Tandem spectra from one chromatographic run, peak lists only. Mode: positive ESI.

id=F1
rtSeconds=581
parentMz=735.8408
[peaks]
peak 97.0668 11
peak 99.0790 7
peak 101.0963 12
peak 117.0897 9
peak 166.1277 9
peak 175.1350 7
peak 206.1401 5
peak 229.8255 5
peak 293.2081 5
peak 385.1463 5
peak 387.2490 5
peak 621.4099 5
peak 686.4878 5
peak 716.1439 8
peak 716.8026 6
peak 717.1547 5
peak 731.8394 16
peak 732.1666 19
peak 732.5319 6
peak 733.5393 9
peak 733.8271 9
peak 735.8341 100

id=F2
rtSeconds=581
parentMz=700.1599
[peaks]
peak 87.0431 32
peak 99.0814 57
peak 108.0842 31
peak 115.0735 51
peak 117.0912 32
peak 137.1050 59
peak 175.1326 93
peak 179.1153 38
peak 233.1772 36
peak 244.1682 40
peak 273.1895 34
peak 313.2004 45
peak 496.3230 39
peak 505.3474 35
peak 621.4189 30
peak 696.4705 32
peak 696.8046 100
peak 696.9580 39
peak 697.1379 43
peak 697.4908 94
peak 698.0009 65
peak 700.1584 59

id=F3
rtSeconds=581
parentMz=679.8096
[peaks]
peak 81.0308 30
peak 99.0789 39
peak 101.0942 29
peak 115.0770 27
peak 117.0899 50
peak 157.1025 25
peak 157.1233 30
peak 175.1354 58
peak 247.8314 31
peak 248.1675 27
peak 267.1739 23
peak 286.8641 24
peak 409.2649 30
peak 438.2842 28
peak 447.2946 23
peak 466.3025 25
peak 467.3111 24
peak 495.3195 35
peak 676.7831 54
peak 677.1196 75
peak 677.4540 100
peak 677.7863 30

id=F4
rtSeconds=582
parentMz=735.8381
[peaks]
peak 99.0814 5
peak 101.0942 8
peak 108.0853 7
peak 117.0907 7
peak 175.1349 5
peak 195.1488 5
peak 237.1565 5
peak 244.1640 7
peak 273.1798 6
peak 305.8686 4
peak 313.2007 7
peak 676.7899 8
peak 682.8098 4
peak 701.1339 4
peak 717.4842 7
peak 731.8358 9
peak 732.4982 7
peak 733.4857 5
peak 733.5184 6
peak 733.8572 6
peak 734.1557 4
peak 735.8323 100

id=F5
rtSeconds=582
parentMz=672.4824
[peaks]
peak 81.0312 16
peak 108.0851 27
peak 117.0894 100
peak 137.1084 23
peak 166.1248 61
peak 175.1346 25
peak 186.1226 17
peak 195.8041 24
peak 215.1470 37
peak 244.1716 21
peak 273.1907 25
peak 302.2111 24
peak 447.2928 15
peak 449.3246 13
peak 505.3372 16
peak 506.3396 15
peak 563.3755 22
peak 621.4214 14
peak 668.4633 26
peak 668.7946 72
peak 669.4849 14
peak 670.9405 19

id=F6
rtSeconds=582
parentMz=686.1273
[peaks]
peak 99.0807 18
peak 108.0851 18
peak 117.0929 15
peak 137.1072 15
peak 157.1241 12
peak 166.1259 17
peak 175.1342 11
peak 186.1231 10
peak 195.1501 11
peak 215.1481 21
peak 233.1767 14
peak 247.8285 9
peak 438.2827 14
peak 447.2968 12
peak 505.3413 9
peak 621.4225 12
peak 679.4595 14
peak 682.4731 19
peak 682.8022 17
peak 683.1326 23
peak 683.4619 11
peak 686.1327 100

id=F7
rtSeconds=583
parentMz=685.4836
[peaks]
peak 99.0791 24
peak 108.0866 36
peak 115.0768 28
peak 117.0906 46
peak 157.1213 34
peak 175.1333 45
peak 186.1266 24
peak 195.1479 28
peak 208.1384 26
peak 215.1467 35
peak 233.1765 29
peak 267.1786 28
peak 351.2227 26
peak 447.2898 47
peak 505.3312 35
peak 563.3834 39
peak 679.4630 31
peak 682.1857 31
peak 682.4647 98
peak 682.7016 42
peak 682.7993 100
peak 685.4916 30

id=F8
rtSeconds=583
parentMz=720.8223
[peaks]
peak 108.0860 10
peak 175.1278 14
peak 267.1797 10
peak 272.1804 12
peak 273.1956 10
peak 561.3514 10
peak 667.4560 22
peak 667.7893 22
peak 701.4879 25
peak 701.7997 18
peak 702.1468 14
peak 716.1480 12
peak 716.5046 11
peak 716.8208 85
peak 717.1594 100
peak 717.4351 11
peak 717.4910 41
peak 717.8228 24
peak 718.1521 10
peak 718.5052 18
peak 719.1586 13
peak 720.8198 79

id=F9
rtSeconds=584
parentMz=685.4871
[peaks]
peak 99.0796 46
peak 108.0865 48
peak 117.0897 76
peak 175.1353 64
peak 186.1253 42
peak 215.1502 40
peak 244.1640 46
peak 247.8306 58
peak 253.8454 41
peak 305.8743 68
peak 438.2876 42
peak 447.2877 40
peak 505.3351 65
peak 525.3440 39
peak 621.4130 51
peak 679.4597 51
peak 682.1303 82
peak 682.2012 46
peak 682.4579 100
peak 682.8020 73
peak 683.5325 49
peak 685.4843 43

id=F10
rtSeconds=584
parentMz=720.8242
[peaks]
peak 101.0952 7
peak 108.0858 16
peak 115.0728 10
peak 117.0923 18
peak 137.1058 10
peak 273.1829 14
peak 288.2084 7
peak 429.2797 9
peak 563.3680 8
peak 607.3915 10
peak 667.4537 13
peak 667.7737 9
peak 702.1452 8
peak 716.4860 10
peak 716.8219 68
peak 717.1559 95
peak 717.4905 28
peak 717.8297 16
peak 718.1481 8
peak 718.4839 19
peak 718.9614 15
peak 720.8182 100

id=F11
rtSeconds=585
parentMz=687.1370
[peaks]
peak 87.0440 1
peak 99.0790 2
peak 108.0850 2
peak 117.0917 2
peak 157.1305 1
peak 175.1326 2
peak 186.1227 2
peak 206.1385 1
peak 215.1458 2
peak 233.1791 1
peak 244.1676 1
peak 267.1767 2
peak 273.1862 1
peak 429.2841 1
peak 447.2938 1
peak 505.3339 1
peak 563.3767 1
peak 621.4200 1
peak 679.4624 1
peak 685.1533 1
peak 685.4562 2
peak 687.1357 100

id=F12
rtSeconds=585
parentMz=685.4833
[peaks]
peak 81.0304 51
peak 99.0814 51
peak 108.0852 40
peak 117.0878 100
peak 137.1060 34
peak 175.1369 55
peak 233.1764 53
peak 305.8789 33
peak 306.2059 41
peak 325.2106 34
peak 389.2537 56
peak 447.2924 54
peak 467.3050 33
peak 505.3363 43
peak 525.3426 44
peak 563.3827 35
peak 621.4156 68
peak 622.4296 31
peak 679.4603 73
peak 682.2039 40
peak 682.4737 53
peak 682.7912 35

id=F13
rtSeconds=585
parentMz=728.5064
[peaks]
peak 81.0299 27
peak 99.0803 30
peak 101.0947 28
peak 157.1245 28
peak 172.1089 34
peak 175.1343 48
peak 186.1223 44
peak 227.8123 30
peak 234.1791 36
peak 409.2723 46
peak 467.3133 34
peak 482.3097 31
peak 525.3430 54
peak 532.3392 28
peak 563.3806 30
peak 621.4172 35
peak 677.4364 34
peak 725.4822 58
peak 725.5245 50
peak 725.8141 91
peak 726.1470 100
peak 726.4885 70

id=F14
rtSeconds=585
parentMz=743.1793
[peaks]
peak 81.0301 13
peak 99.0791 17
peak 115.0733 16
peak 117.0901 21
peak 157.1221 13
peak 247.8248 13
peak 273.1920 13
peak 388.2332 14
peak 453.2953 16
peak 475.3065 18
peak 533.3353 21
peak 679.4537 15
peak 686.1212 21
peak 686.4581 21
peak 686.7998 100
peak 687.1315 86
peak 687.4728 36
peak 687.8051 37
peak 739.5221 16
peak 740.4987 24
peak 740.8265 28
peak 741.1612 18

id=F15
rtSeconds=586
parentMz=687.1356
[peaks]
peak 99.0816 1
peak 108.0861 1
peak 117.0903 3
peak 137.1051 1
peak 175.1333 2
peak 186.1257 1
peak 195.8066 1
peak 215.1474 2
peak 233.1768 2
peak 247.8282 1
peak 267.1796 1
peak 305.8740 1
peak 389.2540 1
peak 438.2837 1
peak 447.2881 1
peak 467.3109 1
peak 505.3371 1
peak 563.3777 1
peak 621.4205 1
peak 684.4807 1
peak 685.4500 2
peak 687.1360 100

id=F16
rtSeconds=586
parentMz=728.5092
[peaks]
peak 87.0456 37
peak 99.0801 31
peak 117.0881 49
peak 137.1053 40
peak 208.1341 44
peak 243.1569 24
peak 267.1760 33
peak 273.1871 28
peak 277.1849 29
peak 286.8593 51
peak 301.2040 29
peak 424.2725 36
peak 438.2882 45
peak 482.3161 28
peak 518.8471 28
peak 525.3507 25
peak 621.4182 39
peak 723.4911 28
peak 725.4813 67
peak 725.8178 100
peak 726.1506 63
peak 726.4921 48

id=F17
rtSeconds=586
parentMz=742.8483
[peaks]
peak 81.0310 13
peak 101.0969 10
peak 117.0909 15
peak 243.1580 11
peak 267.1784 13
peak 408.7626 13
peak 447.2829 14
peak 466.7933 10
peak 475.2978 10
peak 621.4182 10
peak 686.1335 10
peak 686.4684 14
peak 686.8036 100
peak 687.1314 74
peak 687.4716 43
peak 687.8081 23
peak 688.1445 13
peak 693.1277 10
peak 739.5645 12
peak 740.1550 21
peak 740.5121 25
peak 741.1643 19

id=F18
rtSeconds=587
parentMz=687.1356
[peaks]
peak 87.0438 1
peak 101.0948 1
peak 117.0917 1
peak 157.1234 1
peak 166.1272 1
peak 175.1328 1
peak 233.1764 1
peak 247.8283 1
peak 267.1778 2
peak 305.8697 2
peak 306.2068 1
peak 313.2004 1
peak 325.2169 1
peak 364.2422 1
peak 467.3082 1
peak 496.3257 1
peak 563.3754 1
peak 621.4188 1
peak 679.4683 2
peak 685.1439 2
peak 685.4797 3
peak 687.1356 100

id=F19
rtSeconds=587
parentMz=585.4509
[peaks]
peak 82.9428 4
peak 95.0480 5
peak 111.0352 4
peak 115.9568 3
peak 118.1032 4
peak 189.1200 4
peak 190.8988 3
peak 236.1297 4
peak 248.8661 7
peak 267.1594 3
peak 298.1696 3
peak 310.3132 3
peak 325.1659 3
peak 411.3154 7
peak 421.2390 3
peak 449.2932 7
peak 525.8453 4
peak 545.2607 6
peak 583.2793 3
peak 583.3516 3
peak 583.3936 4
peak 585.4479 100

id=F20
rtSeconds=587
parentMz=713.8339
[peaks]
peak 108.0855 24
peak 115.0738 28
peak 117.0908 27
peak 175.1312 35
peak 223.8113 21
peak 228.8166 32
peak 233.1712 22
peak 344.9023 26
peak 380.2455 21
peak 389.2540 22
peak 447.2973 35
peak 467.3082 31
peak 524.3351 27
peak 526.3611 23
peak 545.3680 28
peak 583.3882 24
peak 687.4757 21
peak 710.8077 85
peak 711.1454 50
peak 711.4743 100
peak 711.8102 50
peak 712.1588 50

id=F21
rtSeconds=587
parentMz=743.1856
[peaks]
peak 99.0800 11
peak 117.0893 18
peak 248.1611 11
peak 253.1651 15
peak 272.8437 11
peak 331.2114 10
peak 389.2566 11
peak 408.2611 10
peak 409.2672 12
peak 447.2957 12
peak 467.3004 12
peak 637.4056 10
peak 686.8002 73
peak 687.1335 100
peak 687.4757 53
peak 687.8018 51
peak 740.0320 11
peak 740.1679 13
peak 740.4888 25
peak 740.8284 25
peak 741.1736 20
peak 741.5148 22

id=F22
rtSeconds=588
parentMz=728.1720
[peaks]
peak 99.0801 60
peak 101.0944 63
peak 108.0866 45
peak 117.0885 65
peak 157.1241 45
peak 175.1332 44
peak 243.1596 36
peak 281.8554 43
peak 296.8562 40
peak 305.8748 37
peak 335.2198 51
peak 373.2361 36
peak 380.2413 38
peak 431.2739 42
peak 438.2854 41
peak 453.2906 49
peak 453.7941 38
peak 687.4664 47
peak 725.4843 96
peak 725.8267 90
peak 726.1426 100
peak 726.4769 83

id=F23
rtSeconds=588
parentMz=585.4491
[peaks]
peak 108.0847 5
peak 117.0893 9
peak 123.0396 5
peak 157.1275 6
peak 172.9834 6
peak 191.8979 5
peak 250.8582 5
peak 262.1269 10
peak 263.8721 7
peak 264.9298 5
peak 270.1332 5
peak 299.0486 5
peak 323.1571 6
peak 355.9378 5
peak 366.1303 5
peak 370.3514 6
peak 393.1933 5
peak 444.3046 5
peak 580.1292 6
peak 583.1214 5
peak 583.3881 5
peak 585.4471 100

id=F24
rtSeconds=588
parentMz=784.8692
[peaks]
peak 157.1238 7
peak 175.1336 11
peak 186.1213 6
peak 216.1270 7
peak 267.1872 8
peak 503.3168 8
peak 687.8131 7
peak 701.4562 7
peak 735.5025 14
peak 736.1720 9
peak 764.8632 8
peak 765.1751 11
peak 780.8735 18
peak 781.2261 8
peak 781.5278 14
peak 782.0468 7
peak 782.5526 12
peak 782.6857 10
peak 782.8480 8
peak 782.8821 11
peak 783.2068 9
peak 784.8655 100

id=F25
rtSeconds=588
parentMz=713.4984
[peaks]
peak 81.0295 24
peak 99.0799 20
peak 101.0949 20
peak 115.0759 21
peak 117.0894 36
peak 157.1229 28
peak 175.1332 35
peak 228.8148 22
peak 286.8576 32
peak 389.2517 28
peak 431.2807 30
peak 438.2898 39
peak 518.3428 29
peak 563.3772 23
peak 686.8021 23
peak 709.9880 23
peak 710.1460 27
peak 710.8056 75
peak 711.0056 21
peak 711.1459 100
peak 711.4933 40
peak 711.8127 39

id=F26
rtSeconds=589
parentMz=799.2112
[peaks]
peak 99.0884 3
peak 117.0907 6
peak 177.1118 4
peak 291.2157 3
peak 419.2583 4
peak 467.2980 4
peak 487.3071 3
peak 518.3406 3
peak 686.8063 4
peak 687.1420 4
peak 736.5116 3
peak 737.5151 3
peak 740.1541 7
peak 744.8427 4
peak 750.8378 4
peak 765.5255 5
peak 780.1684 3
peak 795.2026 12
peak 795.5563 3
peak 797.2090 9
peak 797.5549 14
peak 799.2062 100

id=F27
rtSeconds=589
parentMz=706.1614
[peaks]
peak 117.0896 5
peak 137.1075 5
peak 175.1317 9
peak 228.1582 4
peak 266.1947 4
peak 292.8905 4
peak 334.9865 4
peak 547.3758 4
peak 642.4432 5
peak 686.8055 16
peak 687.1281 10
peak 687.4739 9
peak 701.8087 6
peak 702.1468 29
peak 702.4780 100
peak 702.8137 35
peak 702.8915 5
peak 703.0002 5
peak 703.1554 5
peak 703.4854 11
peak 703.8231 4
peak 704.4802 6

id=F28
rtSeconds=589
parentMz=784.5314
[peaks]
peak 175.1318 6
peak 422.2716 5
peak 504.3264 4
peak 674.7410 4
peak 731.1625 8
peak 735.4982 12
peak 735.8166 6
peak 736.5295 5
peak 759.8799 4
peak 765.1846 8
peak 769.8928 5
peak 779.8638 5
peak 780.1946 5
peak 780.5276 21
peak 780.8632 20
peak 781.1984 6
peak 781.5247 7
peak 781.7225 5
peak 781.8678 9
peak 782.5430 10
peak 782.8825 11
peak 784.5333 100

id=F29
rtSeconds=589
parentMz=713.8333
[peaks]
peak 99.0793 44
peak 115.0757 23
peak 117.0897 56
peak 175.1293 48
peak 233.1764 21
peak 243.1575 22
peak 244.1635 23
peak 267.1759 29
peak 306.2062 21
peak 313.1967 22
peak 431.2762 21
peak 438.2899 28
peak 467.3070 30
peak 489.3220 32
peak 525.3531 31
peak 547.3648 23
peak 583.3987 24
peak 621.4140 21
peak 710.8047 59
peak 711.1457 72
peak 711.4725 100
peak 711.8132 41

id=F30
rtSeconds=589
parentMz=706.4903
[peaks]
peak 81.0295 11
peak 87.0432 12
peak 117.0871 13
peak 175.1311 24
peak 215.1421 10
peak 291.2012 9
peak 302.2094 13
peak 447.2879 11
peak 495.3273 8
peak 554.3752 8
peak 621.4184 18
peak 686.8004 33
peak 687.1323 18
peak 687.4642 14
peak 687.8079 9
peak 702.4825 21
peak 702.8109 57
peak 703.1495 20
peak 703.4438 8
peak 703.4964 21
peak 704.5005 17
peak 706.4833 100
